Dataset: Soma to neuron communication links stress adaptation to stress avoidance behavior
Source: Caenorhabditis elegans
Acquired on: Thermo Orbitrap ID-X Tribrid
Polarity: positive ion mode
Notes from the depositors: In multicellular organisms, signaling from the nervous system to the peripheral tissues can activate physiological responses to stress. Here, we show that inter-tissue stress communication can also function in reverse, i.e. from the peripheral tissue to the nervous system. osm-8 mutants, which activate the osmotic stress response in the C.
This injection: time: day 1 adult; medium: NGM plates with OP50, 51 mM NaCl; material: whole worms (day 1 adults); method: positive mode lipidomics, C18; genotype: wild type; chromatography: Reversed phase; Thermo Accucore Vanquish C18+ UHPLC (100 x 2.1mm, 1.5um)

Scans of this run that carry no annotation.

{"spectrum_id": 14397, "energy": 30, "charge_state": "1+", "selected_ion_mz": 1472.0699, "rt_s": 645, "mz_values": [184.0731, 185.0769, 758.5731], "intensity_values": [100, 6, 4]}

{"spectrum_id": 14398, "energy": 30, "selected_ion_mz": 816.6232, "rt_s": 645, "mz_values": [86.0964, 146.9819, 184.0731, 633.4870, 634.4932, 757.4760, 758.5745], "intensity_values": [4, 7, 100, 15, 3, 6, 7]}

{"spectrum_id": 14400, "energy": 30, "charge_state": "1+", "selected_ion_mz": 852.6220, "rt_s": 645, "mz_values": [114.1395, 159.8139, 184.0734, 625.5195, 774.1966], "intensity_values": [12, 11, 100, 82, 12]}

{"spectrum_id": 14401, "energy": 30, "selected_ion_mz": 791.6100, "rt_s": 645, "mz_values": [86.0964, 146.8864, 146.9815, 184.0732, 587.5076, 609.4833, 656.7903, 733.4787], "intensity_values": [10, 6, 47, 100, 15, 51, 6, 20]}

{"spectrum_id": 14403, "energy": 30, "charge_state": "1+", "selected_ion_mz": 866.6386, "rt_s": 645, "mz_values": [107.0511, 184.0732, 229.9258, 442.9739, 743.6862, 808.5826], "intensity_values": [7, 100, 7, 7, 7, 7]}

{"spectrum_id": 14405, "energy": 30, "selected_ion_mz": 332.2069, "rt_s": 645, "mz_values": [71.2060, 80.5412], "intensity_values": [95, 100]}

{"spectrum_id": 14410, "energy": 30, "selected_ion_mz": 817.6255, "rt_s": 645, "mz_values": [86.0964, 146.9818, 179.9810, 184.0732, 185.0763, 210.8630, 365.4305, 499.9852, 634.4895, 635.5016, 759.5782, 815.1581], "intensity_values": [7, 13, 3, 100, 14, 3, 3, 3, 10, 6, 5, 3]}

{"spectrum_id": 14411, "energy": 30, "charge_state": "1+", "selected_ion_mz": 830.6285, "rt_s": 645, "mz_values": [146.9823, 146.9947, 184.0730, 196.8714, 647.5026, 648.4976, 772.5020], "intensity_values": [73, 14, 100, 16, 24, 72, 17]}

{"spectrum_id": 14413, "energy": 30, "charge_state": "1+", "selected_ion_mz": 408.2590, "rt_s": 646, "mz_values": [56.4848, 68.9722, 96.6583, 145.8464, 151.8785, 167.3032, 334.4537], "intensity_values": [82, 81, 85, 86, 90, 100, 87]}

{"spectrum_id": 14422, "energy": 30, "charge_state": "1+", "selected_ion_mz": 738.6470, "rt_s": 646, "mz_values": [86.0963, 184.0733], "intensity_values": [3, 100]}

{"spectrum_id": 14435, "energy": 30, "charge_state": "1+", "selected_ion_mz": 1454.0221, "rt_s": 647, "mz_values": [184.0737, 195.9407, 313.2742, 561.4932, 573.4868, 599.5032, 611.5042, 1178.4709], "intensity_values": [43, 13, 28, 29, 99, 100, 32, 16]}

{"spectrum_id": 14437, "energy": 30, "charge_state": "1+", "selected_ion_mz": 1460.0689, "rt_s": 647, "mz_values": [184.0732, 185.0765, 227.2303, 758.5695, 759.5773], "intensity_values": [100, 8, 4, 7, 6]}

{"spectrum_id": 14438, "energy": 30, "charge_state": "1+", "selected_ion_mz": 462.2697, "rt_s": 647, "mz_values": [72.8092, 85.2527, 92.0548], "intensity_values": [82, 100, 87]}

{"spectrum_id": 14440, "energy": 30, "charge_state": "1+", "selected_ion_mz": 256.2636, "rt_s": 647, "mz_values": [55.8064, 110.8919, 134.4369, 256.2628], "intensity_values": [15, 15, 15, 100]}

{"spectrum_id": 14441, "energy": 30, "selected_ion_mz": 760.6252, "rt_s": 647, "mz_values": [86.0963, 184.0733, 185.0766, 186.0777], "intensity_values": [3, 100, 25, 10]}

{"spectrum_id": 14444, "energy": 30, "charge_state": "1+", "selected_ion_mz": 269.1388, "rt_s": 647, "mz_values": [71.7145, 123.1172, 262.5338], "intensity_values": [98, 100, 86]}

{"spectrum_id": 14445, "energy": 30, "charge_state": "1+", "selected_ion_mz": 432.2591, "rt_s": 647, "mz_values": [83.8900, 88.1123, 113.0597, 280.1373], "intensity_values": [71, 100, 68, 64]}

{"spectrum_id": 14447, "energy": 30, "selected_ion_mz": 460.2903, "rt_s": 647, "mz_values": [51.6768, 55.7760, 73.7150, 79.1163, 159.0656, 272.6200, 274.2605], "intensity_values": [44, 46, 44, 47, 100, 50, 45]}

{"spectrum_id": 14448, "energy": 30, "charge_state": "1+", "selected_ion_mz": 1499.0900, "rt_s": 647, "mz_values": [184.0731, 185.0767, 758.5660, 759.5728], "intensity_values": [100, 6, 6, 6]}

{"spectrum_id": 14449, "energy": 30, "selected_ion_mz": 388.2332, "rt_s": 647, "mz_values": [65.0063, 88.1123, 125.9828, 133.1682], "intensity_values": [71, 100, 76, 96]}

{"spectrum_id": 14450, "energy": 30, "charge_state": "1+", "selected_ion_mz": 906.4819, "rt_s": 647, "mz_values": [119.0858, 123.3429, 254.2146, 407.2526], "intensity_values": [100, 38, 39, 45]}

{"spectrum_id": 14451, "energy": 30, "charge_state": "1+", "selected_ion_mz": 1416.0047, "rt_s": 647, "mz_values": [161.9969, 202.1169, 541.0264, 561.4890, 573.4909, 611.5222, 1329.4761], "intensity_values": [24, 23, 26, 100, 63, 25, 28]}

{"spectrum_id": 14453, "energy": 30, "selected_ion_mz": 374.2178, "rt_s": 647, "mz_values": [64.5333, 99.8818, 130.0365], "intensity_values": [93, 99, 100]}

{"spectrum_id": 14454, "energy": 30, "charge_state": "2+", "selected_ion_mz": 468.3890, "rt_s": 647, "mz_values": [133.0860, 511.0381], "intensity_values": [100, 86]}

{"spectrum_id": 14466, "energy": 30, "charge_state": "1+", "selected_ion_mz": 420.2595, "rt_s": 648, "mz_values": [121.0387, 139.4994, 196.1189, 272.6744, 341.4114], "intensity_values": [87, 100, 94, 88, 84]}

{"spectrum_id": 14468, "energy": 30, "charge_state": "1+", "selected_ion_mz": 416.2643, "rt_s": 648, "mz_values": [76.4037, 281.8526], "intensity_values": [84, 100]}

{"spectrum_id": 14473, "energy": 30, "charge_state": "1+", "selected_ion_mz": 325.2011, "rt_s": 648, "mz_values": [54.2499, 70.3477, 81.2892, 112.0418, 135.2176, 153.9701, 169.0859, 193.2714, 221.6703], "intensity_values": [78, 96, 91, 99, 88, 81, 90, 96, 100]}

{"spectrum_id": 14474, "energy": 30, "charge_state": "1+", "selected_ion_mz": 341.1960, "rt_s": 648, "mz_values": [77.2709, 83.3787, 84.8355, 106.3657, 174.7791, 196.1508, 332.3006], "intensity_values": [75, 77, 84, 88, 100, 94, 88]}

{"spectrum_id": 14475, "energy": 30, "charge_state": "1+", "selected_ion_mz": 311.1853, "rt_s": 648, "mz_values": [57.4987, 81.5866, 183.8608, 201.3306, 304.8085], "intensity_values": [88, 77, 86, 83, 100]}

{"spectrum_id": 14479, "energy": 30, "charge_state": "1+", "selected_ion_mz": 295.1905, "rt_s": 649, "mz_values": [53.2515, 58.2285, 88.2389, 152.3213, 176.6705], "intensity_values": [92, 100, 88, 94, 93]}

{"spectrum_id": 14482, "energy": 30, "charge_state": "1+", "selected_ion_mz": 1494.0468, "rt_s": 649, "mz_values": [184.0737, 185.0771, 246.2823, 327.2896, 599.5057, 600.5063, 601.5150, 611.5082, 612.5084, 613.5092, 681.0248, 718.5620], "intensity_values": [100, 23, 12, 20, 33, 53, 19, 30, 48, 18, 11, 11]}

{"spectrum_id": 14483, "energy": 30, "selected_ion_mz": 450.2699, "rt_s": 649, "mz_values": [61.1518, 65.1504, 93.7498, 240.8190, 260.8062, 370.1628], "intensity_values": [87, 100, 76, 81, 80, 81]}

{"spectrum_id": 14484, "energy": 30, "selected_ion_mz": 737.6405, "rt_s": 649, "mz_values": [164.9345, 184.0731, 184.0933, 191.9209, 395.3599, 671.6257], "intensity_values": [4, 100, 7, 4, 5, 4]}

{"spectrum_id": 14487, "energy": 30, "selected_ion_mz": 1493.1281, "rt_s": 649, "mz_values": [184.0733, 185.0772, 194.9955, 317.0507, 327.2915, 339.2916, 497.9171, 599.5031, 600.5046, 611.5020, 612.5078, 727.2361], "intensity_values": [100, 17, 4, 4, 12, 6, 4, 32, 28, 32, 32, 4]}

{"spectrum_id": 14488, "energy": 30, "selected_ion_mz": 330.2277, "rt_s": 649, "mz_values": [78.3351], "intensity_values": [100]}

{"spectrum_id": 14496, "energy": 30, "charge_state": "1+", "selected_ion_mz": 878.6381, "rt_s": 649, "mz_values": [117.1822, 184.0731, 221.3791, 336.0289, 820.5872], "intensity_values": [4, 100, 4, 4, 6]}

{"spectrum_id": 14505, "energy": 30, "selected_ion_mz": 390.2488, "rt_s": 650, "mz_values": [57.0699, 59.5040, 77.1296, 96.7934, 149.0231, 184.8038], "intensity_values": [19, 17, 16, 14, 100, 15]}

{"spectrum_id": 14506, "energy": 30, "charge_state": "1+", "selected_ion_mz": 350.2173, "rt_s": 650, "mz_values": [97.9416, 165.0518, 196.9948, 237.9722, 344.7661], "intensity_values": [97, 88, 96, 100, 96]}

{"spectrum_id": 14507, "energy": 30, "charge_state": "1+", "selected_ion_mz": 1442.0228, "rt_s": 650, "mz_values": [184.0737, 240.0062, 478.5475, 561.4898, 599.5044, 1169.7852, 1274.7262, 1404.6204], "intensity_values": [33, 32, 33, 100, 91, 39, 31, 35]}

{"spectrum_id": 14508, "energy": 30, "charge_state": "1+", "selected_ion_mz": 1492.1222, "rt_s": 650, "mz_values": [184.0731, 185.0766, 327.2884, 339.2895, 599.5021, 600.5076, 611.5035, 612.5143, 705.5587, 732.5580, 733.5607], "intensity_values": [100, 10, 14, 6, 46, 4, 38, 4, 2, 2, 3]}

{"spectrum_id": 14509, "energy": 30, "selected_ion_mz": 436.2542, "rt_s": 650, "mz_values": [52.3497, 92.6974, 94.3050, 94.4148, 100.2439, 144.3103, 149.0235, 155.0713, 414.3551], "intensity_values": [96, 85, 96, 96, 87, 83, 100, 91, 87]}

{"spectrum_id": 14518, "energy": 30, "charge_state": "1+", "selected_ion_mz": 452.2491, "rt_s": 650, "mz_values": [76.9434, 133.0854, 202.1001, 394.3845], "intensity_values": [70, 100, 76, 91]}

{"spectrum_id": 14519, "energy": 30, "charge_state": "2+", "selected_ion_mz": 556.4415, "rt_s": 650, "mz_values": [133.0862, 236.3257, 285.9666, 351.3472, 371.2286, 660.2520, 1029.3925], "intensity_values": [100, 39, 37, 46, 45, 43, 40]}

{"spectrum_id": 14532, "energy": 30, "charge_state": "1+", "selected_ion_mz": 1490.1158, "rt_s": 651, "mz_values": [184.0732, 185.0765, 194.1785, 327.2912, 339.2920, 599.5047, 611.5031, 732.5526, 733.5682, 740.6912, 758.5648], "intensity_values": [100, 7, 2, 4, 2, 10, 9, 3, 2, 2, 3]}

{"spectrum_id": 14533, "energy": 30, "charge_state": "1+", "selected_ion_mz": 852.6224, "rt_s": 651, "mz_values": [99.8704, 170.0572, 184.0736, 270.7972, 625.5183], "intensity_values": [9, 27, 26, 9, 100]}

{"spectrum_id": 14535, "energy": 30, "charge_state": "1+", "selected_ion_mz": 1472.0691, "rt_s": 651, "mz_values": [184.0730, 720.5598, 848.6732, 1410.9614], "intensity_values": [100, 10, 7, 7]}

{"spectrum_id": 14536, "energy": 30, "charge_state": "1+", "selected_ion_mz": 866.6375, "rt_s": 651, "mz_values": [146.9597, 152.6210, 184.0732, 717.1232], "intensity_values": [6, 5, 100, 6]}

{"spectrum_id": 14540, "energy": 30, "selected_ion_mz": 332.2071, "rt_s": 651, "mz_values": [65.0163, 67.0541, 110.9226, 251.2487, 317.6930], "intensity_values": [89, 83, 95, 95, 100]}

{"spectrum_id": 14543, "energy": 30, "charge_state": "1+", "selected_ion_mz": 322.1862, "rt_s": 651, "mz_values": [61.9786, 62.0648, 67.0916, 160.0376], "intensity_values": [94, 96, 100, 96]}

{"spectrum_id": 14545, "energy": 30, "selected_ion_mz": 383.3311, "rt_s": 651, "mz_values": [52.6837, 56.8503, 59.9146, 113.4651, 277.1216, 383.3311], "intensity_values": [21, 25, 28, 24, 24, 100]}

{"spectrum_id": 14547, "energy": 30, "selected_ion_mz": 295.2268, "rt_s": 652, "mz_values": [82.5766, 83.4576, 121.9182, 185.9825, 221.3263], "intensity_values": [100, 85, 79, 77, 81]}

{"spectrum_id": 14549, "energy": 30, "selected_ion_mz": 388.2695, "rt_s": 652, "mz_values": [88.1123, 92.0313, 228.2466, 245.8392], "intensity_values": [100, 62, 76, 65]}

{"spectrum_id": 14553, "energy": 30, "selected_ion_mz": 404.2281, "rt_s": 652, "mz_values": [71.8896, 83.8878, 88.1119, 108.9450, 120.9606, 123.8625, 297.8506, 348.7093], "intensity_values": [98, 93, 100, 92, 75, 82, 95, 82]}

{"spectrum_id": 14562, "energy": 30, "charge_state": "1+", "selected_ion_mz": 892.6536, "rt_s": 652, "mz_values": [112.2300, 136.7123, 184.0732, 215.6429, 333.0574, 834.6035], "intensity_values": [2, 2, 100, 2, 3, 6]}

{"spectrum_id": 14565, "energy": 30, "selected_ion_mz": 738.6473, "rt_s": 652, "mz_values": [86.0965, 184.0731, 257.8476, 407.1953, 415.6874, 695.8516], "intensity_values": [3, 100, 3, 3, 3, 3]}

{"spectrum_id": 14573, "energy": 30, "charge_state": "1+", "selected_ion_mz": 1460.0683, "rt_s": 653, "mz_values": [164.0634, 184.0727, 308.2250, 420.4561, 483.7795, 730.3940], "intensity_values": [14, 100, 11, 11, 12, 13]}

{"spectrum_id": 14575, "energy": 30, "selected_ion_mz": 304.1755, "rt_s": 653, "mz_values": [52.3807, 76.2527, 107.9815, 134.2125, 135.0785], "intensity_values": [91, 100, 85, 99, 93]}

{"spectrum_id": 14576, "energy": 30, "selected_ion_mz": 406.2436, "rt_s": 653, "mz_values": [78.3978, 86.7922, 86.8185, 164.4251, 165.8571, 340.4066, 372.9810], "intensity_values": [80, 99, 85, 75, 87, 100, 91]}

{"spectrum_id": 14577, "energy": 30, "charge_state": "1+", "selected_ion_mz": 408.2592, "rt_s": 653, "mz_values": [93.6384, 126.4951, 144.4632, 165.1029, 170.6634, 196.7826], "intensity_values": [100, 91, 100, 91, 98, 90]}

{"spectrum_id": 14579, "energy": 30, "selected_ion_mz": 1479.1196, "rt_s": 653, "mz_values": [184.0730, 185.0775, 264.9546, 587.5014, 588.4153, 611.5034, 758.5668, 759.5814], "intensity_values": [100, 9, 4, 9, 5, 7, 7, 8]}

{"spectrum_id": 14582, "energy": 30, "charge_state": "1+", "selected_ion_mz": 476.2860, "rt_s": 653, "mz_values": [118.8599, 188.1817, 286.1635, 331.0654, 439.0941], "intensity_values": [90, 87, 100, 83, 91]}

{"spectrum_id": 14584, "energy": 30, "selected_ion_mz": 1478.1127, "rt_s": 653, "mz_values": [184.0731, 278.7064, 350.7433, 714.3474, 720.5568, 758.5720], "intensity_values": [100, 3, 4, 4, 7, 7]}

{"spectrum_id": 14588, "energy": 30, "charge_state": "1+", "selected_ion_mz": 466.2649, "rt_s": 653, "mz_values": [50.8356, 51.7413, 66.1311, 66.3816, 66.5584, 124.0698, 127.1000, 141.3880, 229.3367], "intensity_values": [74, 88, 83, 88, 82, 75, 75, 100, 80]}
